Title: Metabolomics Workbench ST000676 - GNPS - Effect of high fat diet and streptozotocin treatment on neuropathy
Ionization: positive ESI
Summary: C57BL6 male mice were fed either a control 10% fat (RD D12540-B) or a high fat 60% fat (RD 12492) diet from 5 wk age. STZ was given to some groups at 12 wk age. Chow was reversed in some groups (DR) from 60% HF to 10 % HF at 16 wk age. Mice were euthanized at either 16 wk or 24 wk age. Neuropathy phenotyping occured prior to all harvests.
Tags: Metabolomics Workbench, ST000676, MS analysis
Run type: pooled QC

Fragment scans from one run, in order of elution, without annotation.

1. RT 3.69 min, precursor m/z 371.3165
# large (>50%)
371.3117,298.3078,129.0550
# medium (15-50%)
354.3442,312.2959,268.9742,259.1918,147.0653,111.0461,59.0628
# small (<15%)
355.0669,241.1854,101.0589,71.0877

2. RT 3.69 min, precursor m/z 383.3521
# large (>50%)
301.1408
# medium (15-50%)
109.1008
# small (<15%)
366.3504,365.3362,323.2233,247.2426,239.2334,127.1116,95.0869,81.0708,67.0560,57.0731

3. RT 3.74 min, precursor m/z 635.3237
# large (>50%)
635.3231
# medium (15-50%)
579.2631
# small (<15%)
633.3035,523.2004,467.1367,361.0950,335.1745,279.1116,271.2018,241.1943,223.0556,219.1747,163.1111

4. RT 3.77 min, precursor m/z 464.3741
# large (>50%)
464.3803
# medium (15-50%)
447.2869,74.0971
# small (<15%)
447.3905,447.1106,423.3239,391.2910,301.1473,184.0794,184.0706,181.0278,171.1389,165.0907,124.9996

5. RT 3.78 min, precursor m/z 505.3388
# large (>50%)
505.3414
# medium (15-50%)
496.8721
# small (<15%)
497.3757,488.3609,442.9971,199.1172,177.1136,150.0249,149.0264,133.0896,133.0669,115.1133,115.0848,59.0633

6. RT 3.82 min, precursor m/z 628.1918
# large (>50%)
628.1951,371.1017,355.0704
# medium (15-50%)
445.1187,429.0862,341.0173,281.0508,266.9984,223.0630
# small (<15%)
611.1660,593.1594,297.0824,241.0737,207.0324

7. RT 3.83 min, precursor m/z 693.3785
# large (>50%)
578.5251,415.2724,414.2686
# medium (15-50%)
413.2683,302.1445,301.1400
# small (<15%)
635.2091,633.1529,577.5150,531.4321,420.2694,303.1427,302.1704,59.0630

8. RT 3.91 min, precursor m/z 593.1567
# large (>50%)
355.0711
# medium (15-50%)
593.1594
# small (<15%)
577.1539,533.3238,470.7723,415.0304,400.9957,400.9774,281.0529,268.9831,267.0082,266.9972,266.9898,221.0808

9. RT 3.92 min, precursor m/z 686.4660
# large (>50%)
391.2834
# medium (15-50%)
279.1595,149.0224
# small (<15%)
686.4619,408.3152,261.1480,205.0862,167.0328,113.1306

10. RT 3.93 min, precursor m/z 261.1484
# large (>50%)
98.9757
# medium (15-50%)
243.1243,220.0609,201.0584,160.0009,159.0353,141.0020,140.0007,99.9775
# small (<15%)
226.1470,201.0967,201.0198,160.0351,158.9941

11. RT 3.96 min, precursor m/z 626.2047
# large (>50%)
626.2117
# medium (15-50%)
609.3227,591.2127,591.1802,563.8673,503.8310,431.0977,429.0860,413.2690,348.3291,279.1519,240.2338,235.0772,219.1749

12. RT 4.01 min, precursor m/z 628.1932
# large (>50%)
628.1946,371.1015,355.0700
# medium (15-50%)
445.1207,341.0181,281.0508,266.9991,223.0633
# small (<15%)
611.1707,593.1575,429.0893,297.0823,241.0734,207.0316
